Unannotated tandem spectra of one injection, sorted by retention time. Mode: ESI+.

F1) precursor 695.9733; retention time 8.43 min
87.0438 | 975
158.9657 | 175
203.1252 | 199
226.9460 | 235
646.4390 | 248
675.4510 | 325
675.9443 | 394
676.9741 | 227
692.4677 | 187
695.9717 | 999

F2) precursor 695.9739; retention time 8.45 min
87.0444 | 999
203.1262 | 278
226.9505 | 639
261.1762 | 242
284.8137 | 488
420.8917 | 251
675.4465 | 621
675.9542 | 269
676.4508 | 474
692.9919 | 242

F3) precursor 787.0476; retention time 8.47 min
90.9787 | 170
158.9640 | 86
184.8855 | 88
226.9481 | 124
536.8298 | 72
582.7908 | 82
757.4944 | 130
785.0578 | 110
785.5189 | 164
787.0416 | 999

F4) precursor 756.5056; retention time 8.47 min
158.9608 | 133
175.1100 | 93
226.9538 | 352
352.8055 | 93
362.9293 | 168
420.8818 | 161
619.0005 | 112
656.4373 | 79
741.9132 | 100
756.5080 | 999

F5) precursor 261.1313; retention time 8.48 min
111.0813 | 36
123.0499 | 73
123.9966 | 50
148.9889 | 34
179.1015 | 59
219.1387 | 42
261.1307 | 999

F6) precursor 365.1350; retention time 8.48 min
80.9454 | 17
90.9758 | 108
158.9646 | 54
184.8902 | 25
226.9493 | 84
252.8734 | 24
362.2712 | 21
363.1186 | 17
363.2370 | 19
365.1357 | 999

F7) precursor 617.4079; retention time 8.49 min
154.0973 | 38
177.1192 | 69
226.9507 | 55
525.3614 | 36
594.8971 | 65
596.3881 | 46
615.4349 | 79
615.4757 | 65
615.5782 | 115
617.4091 | 999

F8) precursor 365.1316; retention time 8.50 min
90.9773 | 53
158.9617 | 64
184.8902 | 37
226.9531 | 104
250.1083 | 18
268.0670 | 17
363.1625 | 42
363.2481 | 31
363.3044 | 23
365.1366 | 999

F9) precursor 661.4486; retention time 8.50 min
184.8874 | 106
226.9511 | 143
252.8741 | 155
267.1732 | 79
320.8678 | 106
380.2467 | 68
626.7576 | 66
659.4018 | 81
659.4825 | 77
661.4533 | 999

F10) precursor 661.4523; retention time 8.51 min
99.0812 | 63
157.1218 | 71
158.9680 | 84
182.8970 | 60
184.8868 | 107
226.9500 | 87
388.8545 | 118
456.8401 | 75
487.8184 | 55
661.4550 | 999

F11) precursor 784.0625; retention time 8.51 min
81.0294 | 257
90.9754 | 229
117.0911 | 229
184.8892 | 233
226.9470 | 598
243.9527 | 196
650.7759 | 196
658.6511 | 205
775.5484 | 233
784.0692 | 999

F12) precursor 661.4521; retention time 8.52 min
99.0795 | 41
115.0771 | 32
158.9633 | 39
184.8891 | 57
226.9557 | 47
252.8777 | 30
264.1769 | 30
658.9895 | 59
659.4874 | 51
661.4510 | 999

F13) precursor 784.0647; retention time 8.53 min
117.0902 | 669
175.1360 | 355
184.8902 | 345
213.1123 | 255
226.9552 | 425
273.1880 | 220
305.2010 | 220
777.5291 | 235
780.5231 | 290
784.0634 | 999

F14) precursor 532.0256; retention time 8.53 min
82.0300 | 96
158.9685 | 218
216.9192 | 122
226.9486 | 999
265.9603 | 99
328.8196 | 93
346.8000 | 93
352.7977 | 139
530.3480 | 99
532.0286 | 511

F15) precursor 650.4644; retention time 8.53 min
157.1236 | 152
177.1254 | 58
337.1071 | 999
338.1105 | 176
339.1056 | 65
362.9251 | 73
647.3988 | 118
647.4332 | 202
648.0950 | 73
648.4442 | 66

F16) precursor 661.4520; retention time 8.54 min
87.0452 | 34
184.8892 | 29
226.9581 | 34
252.8758 | 44
273.2065 | 30
337.1048 | 39
414.7882 | 30
658.9752 | 31
659.4762 | 87
661.4544 | 999

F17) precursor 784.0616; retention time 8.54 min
117.0922 | 307
158.9633 | 371
175.1322 | 232
215.1455 | 228
226.9509 | 396
273.1998 | 272
315.2031 | 232
776.0312 | 262
781.5143 | 430
784.0680 | 999

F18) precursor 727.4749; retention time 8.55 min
81.0318 | 26
87.0450 | 63
184.8889 | 19
200.1219 | 37
226.9487 | 56
258.1649 | 23
704.4808 | 43
725.0031 | 112
725.4976 | 151
727.4720 | 999

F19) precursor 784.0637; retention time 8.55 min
117.0914 | 529
175.1348 | 564
186.1248 | 259
226.9462 | 558
244.1749 | 270
264.0004 | 241
273.1867 | 394
320.8889 | 276
661.4451 | 282
784.0647 | 999

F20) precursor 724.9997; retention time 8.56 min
87.0449 | 509
184.8884 | 182
226.9513 | 182
337.1101 | 123
675.4391 | 106
704.4705 | 115
704.9597 | 126
705.4609 | 263
723.1518 | 120
725.0002 | 999

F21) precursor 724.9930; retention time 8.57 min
87.0444 | 999
184.8896 | 192
203.1249 | 129
226.9517 | 174
229.1470 | 132
337.1043 | 179
704.4612 | 451
704.9614 | 366
722.6205 | 134
724.9882 | 638

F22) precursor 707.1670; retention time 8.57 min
175.1308 | 121
184.8844 | 138
226.9543 | 437
365.1352 | 168
366.1396 | 124
369.7995 | 141
525.8356 | 155
651.4773 | 212
705.4523 | 259
707.1614 | 999

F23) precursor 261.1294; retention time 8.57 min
90.9762 | 32
93.0685 | 32
115.1176 | 54
190.0919 | 35
261.1307 | 999

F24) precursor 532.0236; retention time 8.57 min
90.9765 | 338
108.0488 | 188
158.9654 | 381
184.8895 | 220
226.9502 | 961
326.0150 | 161
426.3227 | 145
443.2607 | 145
530.3298 | 172
532.0304 | 999

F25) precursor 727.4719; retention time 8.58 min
87.0436 | 50
200.1221 | 14
226.9502 | 12
258.1670 | 13
592.8178 | 14
704.4653 | 34
704.9587 | 13
724.9935 | 131
725.4935 | 106
727.4741 | 999

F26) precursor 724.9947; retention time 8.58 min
87.0445 | 883
145.0856 | 235
184.8903 | 235
229.1414 | 327
590.6296 | 280
675.4528 | 293
704.4667 | 515
704.9794 | 283
722.5037 | 389
724.9843 | 999

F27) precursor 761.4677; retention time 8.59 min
115.0748 | 166
158.9647 | 227
226.9521 | 157
727.4722 | 999
727.9732 | 649
728.4745 | 210
728.9799 | 189
757.5135 | 224
758.0244 | 300
758.5316 | 233

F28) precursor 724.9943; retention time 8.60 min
87.0442 | 253
203.1272 | 124
226.9487 | 81
252.8778 | 152
589.3678 | 81
685.4447 | 88
704.4684 | 176
704.9690 | 133
705.4698 | 143
724.9935 | 999

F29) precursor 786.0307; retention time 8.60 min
175.1328 | 193
215.1460 | 82
226.9515 | 236
365.1380 | 171
487.3310 | 81
505.3232 | 81
783.0676 | 124
783.5518 | 84
784.0607 | 262
786.0278 | 999

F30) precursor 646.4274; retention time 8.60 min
90.9765 | 76
117.0891 | 82
140.0792 | 76
226.9522 | 97
337.1061 | 242
365.1301 | 90
623.4213 | 109
639.4196 | 84
644.4650 | 95
646.4290 | 999

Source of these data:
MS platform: maXis
Study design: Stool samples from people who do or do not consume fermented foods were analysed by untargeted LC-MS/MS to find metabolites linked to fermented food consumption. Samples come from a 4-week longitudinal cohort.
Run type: blank
Title: Danone fermentation study
Keywords: fecal, fermentation, fermented foods
MassIVE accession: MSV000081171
